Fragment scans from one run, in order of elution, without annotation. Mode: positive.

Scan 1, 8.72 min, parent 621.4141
97.104 17
124.030 18
129.987 18
184.889 19
188.952 20
240.201 20
240.961 50
242.954 25
243.962 23
340.363 26
356.348 18
410.138 18
490.325 20
537.391 20
574.661 21
578.342 29
587.143 21
621.421 100

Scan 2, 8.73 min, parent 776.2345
223.062 35
225.051 24
226.046 29
239.095 22
266.998 32
281.051 56
282.055 30
283.040 19
285.010 39
299.060 72
301.054 20
339.037 21
341.020 26
355.067 100
356.068 36
359.024 34
429.090 30
430.089 22

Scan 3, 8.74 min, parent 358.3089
107.069 11
157.063 9
183.091 9
202.125 12
210.123 9
217.139 14
218.155 9
230.156 16
230.190 8
245.177 14
246.192 10
274.147 11
317.174 9
328.266 18
329.279 9
342.278 65
343.288 14
358.311 100

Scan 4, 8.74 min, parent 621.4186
158.962 11
172.117 12
240.954 33
242.960 30
243.045 11
313.160 12
328.095 12
409.134 14
411.144 23
538.353 13
550.968 13
577.319 20
578.328 14
579.332 13
609.920 12
619.387 20
619.430 20
621.421 100

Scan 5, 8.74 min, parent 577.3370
69.037 33
122.105 33
153.051 31
161.036 33
168.935 26
185.084 34
222.946 28
224.942 33
240.961 100
242.957 70
295.181 26
401.212 29
409.123 36
409.150 38
414.415 31
575.367 42
575.412 30
577.342 55

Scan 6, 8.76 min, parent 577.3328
121.106 35
135.122 34
171.123 30
222.953 31
233.114 28
240.964 100
242.954 72
245.085 27
377.297 33
382.226 30
409.142 51
509.320 31
511.276 29
574.406 44
575.248 36
575.370 36
575.419 43
575.534 28

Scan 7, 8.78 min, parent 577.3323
91.039 26
101.062 25
115.015 23
143.015 22
170.939 42
186.066 26
222.947 43
240.958 67
241.955 22
242.954 43
339.132 30
388.886 25
409.149 45
411.148 61
414.314 23
574.452 48
575.429 30
575.435 100

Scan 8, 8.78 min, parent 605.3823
94.064 22
196.163 21
326.235 26
425.255 22
517.371 37
537.392 100
537.467 27
538.016 29
538.396 73
539.411 22
541.887 23
554.347 27
601.901 28
602.481 32
602.555 38
603.394 29
603.447 38
603.705 31

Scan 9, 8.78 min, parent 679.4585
140.072 23
167.109 24
186.215 22
455.209 21
456.467 23
482.320 19
511.259 24
537.397 42
541.401 19
604.883 21
618.132 19
631.397 19
676.441 21
676.783 23
676.975 27
677.099 21
677.437 31
679.454 100

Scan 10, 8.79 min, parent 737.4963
114.135 30
115.081 35
155.077 32
213.126 29
224.191 33
226.957 32
306.135 35
341.192 32
669.966 40
700.995 31
716.382 29
734.107 39
734.463 43
734.651 30
734.727 33
735.486 63
735.806 33
737.503 100

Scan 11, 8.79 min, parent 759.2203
129.104 21
147.065 20
149.046 25
150.049 20
240.088 21
281.048 29
282.050 24
285.012 24
299.062 100
332.222 30
344.976 25
355.067 72
415.033 48
756.169 23
757.020 27
757.480 30
757.490 38
757.551 37

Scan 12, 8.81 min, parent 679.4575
120.054 15
167.106 12
184.135 11
190.136 15
191.026 12
249.249 13
251.053 11
277.114 11
314.186 13
417.268 16
455.203 12
511.272 13
540.383 11
634.885 11
677.460 27
677.570 14
677.720 11
679.461 100

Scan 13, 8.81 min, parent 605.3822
122.101 23
135.118 17
161.140 20
175.114 19
194.194 17
283.258 18
351.294 18
380.971 19
424.881 20
426.355 19
441.450 19
537.397 100
538.400 69
539.380 57
578.389 17
587.264 20
602.524 19
605.375 31

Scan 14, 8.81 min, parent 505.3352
109.101 23
121.100 21
127.038 26
133.073 26
149.942 27
177.169 21
215.173 22
236.971 30
309.127 25
340.134 31
340.938 21
355.249 22
418.355 21
437.798 22
463.424 21
468.343 26
502.543 29
505.338 100

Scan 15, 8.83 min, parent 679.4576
149.129 18
233.171 17
339.158 16
371.221 17
437.174 19
437.290 17
456.216 20
474.900 16
505.353 16
521.388 19
614.061 18
630.410 20
643.447 20
644.914 18
676.521 29
677.441 42
677.795 17
679.457 100

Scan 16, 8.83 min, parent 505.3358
109.098 24
141.053 20
143.079 25
159.065 23
180.943 19
183.097 27
214.123 19
293.195 20
345.114 20
361.230 22
375.185 20
381.200 24
421.217 20
475.373 21
477.958 32
489.405 26
503.433 32
505.334 100

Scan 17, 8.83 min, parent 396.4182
130.154 15
144.140 17
145.100 15
158.095 18
165.072 18
184.113 16
197.000 16
199.123 14
203.175 15
267.290 15
284.295 23
297.233 15
340.356 45
341.356 14
360.217 17
382.721 15
394.274 16
396.419 100

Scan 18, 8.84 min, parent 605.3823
109.103 17
159.115 18
164.143 17
346.180 16
355.076 19
365.289 15
447.298 16
487.311 15
495.287 17
537.392 100
538.396 48
539.394 34
541.340 19
575.372 22
582.892 16
602.557 19
603.404 27
605.383 33

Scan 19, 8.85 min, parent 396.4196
101.082 13
119.091 14
130.159 41
133.094 14
205.153 16
228.232 15
242.254 14
284.240 14
320.252 14
327.120 12
336.268 13
340.362 27
340.868 16
354.154 16
384.311 13
393.989 16
394.218 13
396.418 100

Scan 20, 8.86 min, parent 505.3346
109.099 19
121.064 14
142.064 15
164.079 16
172.106 18
197.022 17
229.189 16
262.193 18
286.153 16
337.273 14
345.185 14
354.412 16
381.185 16
465.336 15
466.312 14
502.366 16
503.323 39
505.335 100

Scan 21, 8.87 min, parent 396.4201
89.064 11
106.060 12
109.880 11
120.081 10
130.161 20
133.096 11
134.097 14
146.092 12
177.851 11
200.195 12
213.100 10
231.191 12
235.237 10
266.334 10
284.289 16
340.351 41
341.210 11
396.418 100

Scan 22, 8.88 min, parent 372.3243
109.030 10
109.074 12
146.143 12
154.124 12
201.249 13
216.138 13
222.932 10
230.159 13
234.185 10
246.170 11
248.970 11
259.198 10
287.194 13
314.306 16
354.975 10
357.307 18
370.225 10
372.322 100

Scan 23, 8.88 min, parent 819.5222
213.092 82
214.097 25
228.184 26
243.109 28
277.113 36
295.113 31
362.166 28
363.159 25
510.322 27
649.380 25
701.469 37
704.414 27
728.482 32
759.499 46
798.848 28
801.066 27
817.557 42
819.520 100

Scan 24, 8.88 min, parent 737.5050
158.962 20
163.119 21
274.197 18
283.268 18
302.718 27
502.797 20
537.407 23
623.070 18
670.408 21
700.484 20
719.448 21
722.087 23
734.459 30
734.525 23
734.586 18
734.830 20
735.502 47
737.495 100

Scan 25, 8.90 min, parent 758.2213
148.072 25
149.045 60
167.053 27
221.084 100
225.041 35
281.051 72
285.010 30
299.059 68
300.058 26
301.062 38
324.995 26
328.954 35
341.015 67
356.063 31
359.027 56
415.039 45
416.031 40
538.405 32

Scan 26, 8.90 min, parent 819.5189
213.092 69
249.862 49
259.099 63
308.682 53
318.164 75
323.113 100
458.216 50
597.411 49
647.398 46
700.468 59
703.426 63
759.476 49
759.540 53
760.482 49
778.547 50
816.043 51
816.578 76
819.521 68

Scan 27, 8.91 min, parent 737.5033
122.098 60
195.099 51
395.116 60
401.240 56
442.240 53
445.268 60
531.341 63
532.830 63
643.076 68
699.467 60
709.520 59
717.164 52
721.199 67
733.535 67
734.470 56
735.255 57
735.466 100
735.990 58

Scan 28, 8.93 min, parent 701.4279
158.090 28
158.959 43
185.117 27
223.072 27
226.950 100
246.170 29
355.085 25
370.148 26
496.342 25
594.394 27
637.933 34
645.353 79
646.384 53
647.363 25
698.476 30
698.973 50
699.462 53
699.495 31

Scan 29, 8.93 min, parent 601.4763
110.105 21
129.989 16
134.088 16
158.966 21
184.886 16
186.133 16
191.020 19
208.907 15
226.942 20
339.301 15
349.205 27
537.392 15
546.502 16
586.386 15
588.827 14
598.380 15
599.520 14
601.477 100

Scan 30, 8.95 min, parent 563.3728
67.034 14
106.001 14
110.105 12
111.074 13
158.961 22
226.952 24
268.120 12
273.172 13
317.312 14
351.260 12
399.205 12
505.898 12
524.300 10
525.358 11
539.378 10
561.360 20
561.394 16
563.375 100

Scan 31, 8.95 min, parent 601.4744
123.125 14
197.979 28
210.897 19
226.947 32
317.834 15
327.317 18
349.256 14
390.288 16
505.375 15
512.334 13
545.200 14
562.374 13
577.713 14
598.521 13
598.876 21
599.381 16
599.515 28
601.474 100

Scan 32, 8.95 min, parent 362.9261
100.076 27
114.090 28
128.063 23
158.960 100
162.076 21
168.080 18
226.944 26
227.052 21
234.133 31
257.176 34
267.185 19
271.133 16
280.164 18
284.293 21
316.154 21
325.207 27
340.996 18
361.226 29

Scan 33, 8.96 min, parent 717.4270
101.058 29
107.073 30
136.086 26
151.114 41
178.127 30
211.878 46
226.952 50
228.138 26
267.999 31
316.129 26
358.229 27
441.213 55
497.281 100
498.282 41
537.346 26
560.361 29
567.512 26
698.461 30

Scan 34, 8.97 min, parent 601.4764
90.980 14
97.102 15
135.001 14
151.151 14
158.963 24
216.925 12
226.952 17
305.213 14
311.289 22
349.196 19
475.299 12
505.371 12
506.270 11
537.388 14
552.366 12
599.512 17
599.851 13
601.480 100

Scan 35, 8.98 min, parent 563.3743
105.073 19
158.970 15
205.102 16
226.952 15
255.924 14
285.049 14
286.280 21
315.892 15
363.162 19
390.253 14
516.238 14
525.779 20
532.339 16
552.979 18
559.344 15
560.387 16
561.407 14
563.370 100

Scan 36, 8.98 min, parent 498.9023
90.978 48
107.081 41
141.995 45
152.072 39
158.961 100
159.972 53
161.019 62
184.889 39
197.982 44
203.176 38
226.945 84
261.143 47
454.169 37
479.221 37
496.305 56
496.812 35
497.368 65
497.402 36

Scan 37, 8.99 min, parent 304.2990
60.022 21
91.053 57
116.054 22
151.935 14
172.109 17
173.092 27
194.119 20
199.008 16
212.237 100
213.137 19
260.127 20
263.141 21
270.105 19
273.143 15
275.163 25
285.110 15
289.164 16
302.296 21

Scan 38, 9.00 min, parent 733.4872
79.969 15
124.885 21
158.962 17
189.088 36
217.087 17
226.951 22
261.063 24
279.084 25
297.097 24
449.220 22
456.684 20
481.311 16
505.279 16
584.392 15
673.461 23
730.351 17
730.522 21
733.486 100

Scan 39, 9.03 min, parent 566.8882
115.081 25
158.965 100
182.895 26
226.952 62
255.103 29
308.046 27
308.882 26
330.132 37
407.246 27
490.342 32
497.272 27
515.980 32
535.830 29
548.327 26
563.387 60
564.018 27
564.375 57
565.375 61

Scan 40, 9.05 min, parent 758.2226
94.066 100
147.068 49
149.047 56
225.047 30
226.948 25
266.993 39
281.051 49
282.052 30
297.110 26
299.060 66
300.068 38
341.016 51
355.067 79
359.024 61
415.038 24
686.443 52
687.436 27
687.449 41

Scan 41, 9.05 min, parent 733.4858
146.058 40
158.965 61
187.077 40
189.099 43
226.949 52
279.087 66
327.065 42
495.263 45
560.337 46
621.360 78
627.409 42
663.440 44
688.439 88
689.412 51
720.379 46
730.524 43
731.056 53
733.476 100

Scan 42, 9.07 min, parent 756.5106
94.067 89
95.069 34
149.044 26
207.028 44
221.091 26
239.091 30
282.054 39
283.036 31
299.061 50
300.067 49
341.011 30
342.988 23
355.064 23
359.027 37
415.027 39
685.435 100
686.435 94
687.446 40

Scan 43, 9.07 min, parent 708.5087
73.964 15
147.116 15
327.078 31
383.146 49
439.201 53
453.130 16
495.266 100
497.265 21
551.324 76
552.333 19
553.327 17
607.384 43
608.390 24
663.449 42
664.462 26
687.461 18
688.448 25
705.126 15

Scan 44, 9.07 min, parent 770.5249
78.985 6
108.082 100
109.077 11
110.086 7
175.130 7
226.951 15
233.171 6
251.135 8
383.133 7
422.087 7
430.909 7
496.266 6
505.324 6
607.384 8
685.420 8
727.383 7
736.378 7
767.788 6

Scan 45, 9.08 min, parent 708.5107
226.957 12
383.136 30
384.143 16
407.419 13
434.975 12
439.201 50
440.206 17
495.262 100
496.270 24
497.275 17
551.326 68
552.328 15
607.389 38
608.387 26
663.438 24
664.464 23
706.510 17
706.993 13

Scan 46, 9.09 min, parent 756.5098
94.066 45
95.069 14
147.064 16
149.048 15
207.039 13
239.095 39
281.052 28
299.060 24
300.053 16
301.060 13
341.019 27
342.024 11
400.987 13
415.036 19
685.432 100
686.438 67
687.441 18
694.181 11

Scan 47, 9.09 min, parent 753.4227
94.068 19
149.045 7
221.088 6
226.953 6
299.063 10
309.126 6
341.022 6
349.323 6
359.031 10
492.969 6
607.398 16
647.454 7
665.403 6
685.430 100
686.433 49
687.437 15
688.458 9
690.453 7

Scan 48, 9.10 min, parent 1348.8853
685.434 100
686.438 59
687.439 11
688.446 4

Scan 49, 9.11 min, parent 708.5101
129.998 10
152.864 10
327.082 12
383.146 31
384.144 26
439.200 58
440.213 30
495.265 100
496.264 37
497.277 12
551.326 61
552.323 27
607.391 36
608.387 30
663.444 22
669.460 13
687.472 22
706.797 10

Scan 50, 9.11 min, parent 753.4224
94.067 36
214.791 8
434.278 7
480.756 7
486.432 7
495.242 9
495.276 14
541.358 8
607.384 14
647.398 11
682.386 7
685.435 100
686.432 62
686.550 7
687.445 12
691.405 7
691.919 8
735.120 8

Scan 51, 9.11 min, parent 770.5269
105.109 8
108.081 100
109.083 12
110.079 7
113.072 8
158.965 10
226.950 21
368.251 7
371.850 8
433.295 8
438.266 8
439.213 10
473.326 8
482.310 7
495.269 10
551.342 10
685.438 13
727.387 8

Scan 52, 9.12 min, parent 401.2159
103.068 37
105.070 33
121.106 36
139.107 37
191.145 49
210.039 32
262.056 53
264.019 33
264.052 51
265.052 34
266.042 34
267.198 36
303.959 39
325.139 38
342.021 44
344.020 49
352.673 100
353.679 81

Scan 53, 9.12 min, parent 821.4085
132.078 12
147.080 12
154.099 23
156.136 13
157.085 17
158.095 92
158.158 29
160.109 12
161.106 84
162.127 49
163.128 15
164.143 12
430.892 12
474.267 14
685.437 100
686.437 42
687.308 13
687.436 15

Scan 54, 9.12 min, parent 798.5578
49.930 11
107.074 10
121.089 11
134.097 16
134.120 10
135.105 14
136.021 15
136.113 100
137.111 21
138.095 17
227.208 11
265.963 10
549.833 10
665.444 10
685.447 17
686.433 18
700.488 9
795.539 12

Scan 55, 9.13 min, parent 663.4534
251.047 10
307.108 5
327.079 36
328.082 5
363.174 5
383.140 65
384.144 20
385.149 4
439.204 95
440.206 28
441.211 5
495.265 100
496.269 23
497.269 5
551.327 31
552.330 14
607.389 10
608.392 7

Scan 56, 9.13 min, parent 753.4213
94.067 29
95.066 7
221.090 7
281.047 8
287.906 7
299.070 9
359.030 14
360.028 6
439.201 10
495.259 7
551.316 8
591.353 11
647.420 7
685.437 100
686.435 42
687.445 15
691.892 7
720.378 9

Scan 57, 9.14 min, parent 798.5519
121.045 9
123.105 13
132.008 10
136.058 10
136.114 100
137.112 52
138.092 18
138.110 14
226.951 11
408.191 9
495.264 14
664.441 9
685.439 19
686.436 18
755.355 11
756.333 10
796.369 10
796.554 14

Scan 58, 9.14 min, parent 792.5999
90.980 11
127.099 10
129.106 10
130.159 100
131.161 11
132.106 11
134.096 12
135.099 11
179.071 11
382.962 11
459.294 12
551.338 17
607.408 11
650.684 11
685.404 23
685.445 11
686.408 17
687.444 12

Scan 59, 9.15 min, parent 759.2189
70.955 15
94.066 100
121.918 17
129.987 15
265.023 15
267.016 16
281.053 30
282.057 20
283.048 22
299.058 18
300.056 28
341.018 28
343.998 16
354.232 18
495.244 15
544.633 17
687.436 28
757.537 16

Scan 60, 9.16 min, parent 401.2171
135.076 32
146.979 33
147.114 74
191.143 54
191.177 33
191.999 37
202.899 32
262.049 88
264.029 48
264.034 43
278.080 59
303.120 32
325.149 33
342.013 39
352.675 100
354.180 46
362.078 31
395.151 37

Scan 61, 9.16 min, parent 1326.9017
174.943 8
200.161 8
226.954 9
306.891 8
439.201 9
453.889 8
495.265 100
496.262 19
551.329 73
552.336 35
577.346 8
607.392 94
608.391 49
609.400 11
663.449 92
664.456 66
665.459 24
685.439 15

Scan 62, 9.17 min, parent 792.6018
93.962 19
102.061 22
123.099 24
124.092 19
130.069 19
130.161 100
132.111 22
133.076 25
134.101 25
135.101 21
177.108 19
207.056 19
384.077 21
464.762 20
517.107 20
685.447 48
686.439 27
732.225 20

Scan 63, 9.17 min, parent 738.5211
124.863 78
158.963 100
226.950 66
299.063 91
360.025 64
409.273 88
409.781 69
410.720 64
436.783 67
495.263 66
551.316 64
569.391 70
607.372 73
669.337 81
687.908 76
735.479 82
735.568 97
738.513 87

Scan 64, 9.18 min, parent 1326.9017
382.662 10
410.099 10
439.196 14
444.273 11
486.521 12
495.260 86
496.259 48
497.278 10
551.324 93
552.329 34
607.386 100
608.396 71
609.389 14
663.450 89
664.458 68
665.455 14
665.476 12
667.109 11

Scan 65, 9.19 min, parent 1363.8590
129.989 6
161.026 7
226.955 10
374.962 5
398.013 6
435.249 6
482.753 6
551.327 8
607.396 7
645.359 9
663.441 11
685.440 9
701.405 100
702.410 40
702.988 6
703.413 15
704.609 6
1290.679 6

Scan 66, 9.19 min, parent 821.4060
129.983 20
142.097 19
143.080 22
157.086 24
158.096 46
159.155 19
161.108 28
162.124 35
163.124 28
164.128 18
332.828 18
445.100 21
517.234 19
578.044 23
684.608 21
685.432 100
686.439 63
687.427 24

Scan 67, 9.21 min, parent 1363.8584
158.970 7
200.953 9
306.902 7
345.895 7
355.053 7
383.153 6
443.082 6
451.294 7
453.211 6
569.904 7
607.381 13
686.447 12
700.315 8
701.406 100
702.409 27
703.406 31
704.415 9
707.592 8

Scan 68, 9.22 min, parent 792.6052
78.914 45
114.099 40
130.159 100
132.166 39
134.099 30
158.964 37
216.920 36
267.970 30
293.181 33
463.279 34
471.078 32
498.277 30
607.465 30
685.431 36
685.499 30
686.427 69
735.919 30
756.344 30

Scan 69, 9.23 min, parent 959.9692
203.066 25
205.104 23
293.181 25
295.158 47
296.212 41
297.182 25
298.157 24
299.148 26
299.218 47
550.735 23
584.801 28
650.303 29
664.320 36
685.432 100
685.498 25
686.435 51
767.397 25
794.786 22

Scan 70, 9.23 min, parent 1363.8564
131.015 8
379.174 8
416.021 8
551.302 7
552.322 8
607.385 18
632.890 7
663.433 8
663.452 9
664.787 9
685.419 10
686.443 14
701.408 100
702.418 54
703.404 22
704.400 10
933.021 9
1046.639 10

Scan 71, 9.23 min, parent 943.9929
145.050 27
150.093 27
173.081 29
279.154 32
282.195 28
283.244 27
283.904 37
285.143 30
285.195 75
298.855 29
360.765 29
419.422 29
516.351 30
671.006 34
685.434 100
687.444 42
727.375 33
798.628 28

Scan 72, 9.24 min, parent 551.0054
115.967 100
117.959 81
120.951 52
124.159 52
179.991 53
183.951 58
184.019 59
184.878 67
196.059 59
248.922 65
249.004 51
257.959 52
275.943 52
278.939 56
286.779 67
321.939 66
339.941 59
413.953 65

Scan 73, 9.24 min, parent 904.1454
123.116 13
202.120 17
203.182 15
239.148 19
240.013 14
240.112 17
240.896 17
241.100 13
241.174 14
241.199 100
241.255 16
242.090 17
246.133 17
274.783 14
342.261 58
590.040 18
685.264 15
685.439 20

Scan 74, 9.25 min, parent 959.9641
117.094 40
158.814 36
158.970 35
186.889 42
226.954 37
295.199 54
295.753 40
296.712 44
297.240 79
298.148 34
299.106 36
300.151 40
341.140 36
389.200 35
671.909 40
685.426 100
686.420 65
914.450 34

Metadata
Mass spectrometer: maXis
Study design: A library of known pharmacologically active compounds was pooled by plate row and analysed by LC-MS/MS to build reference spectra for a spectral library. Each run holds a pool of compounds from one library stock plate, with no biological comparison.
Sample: dose: 10 µM; run type: standard; extract: methanol
Project: NIH Pharmacologically Active Library
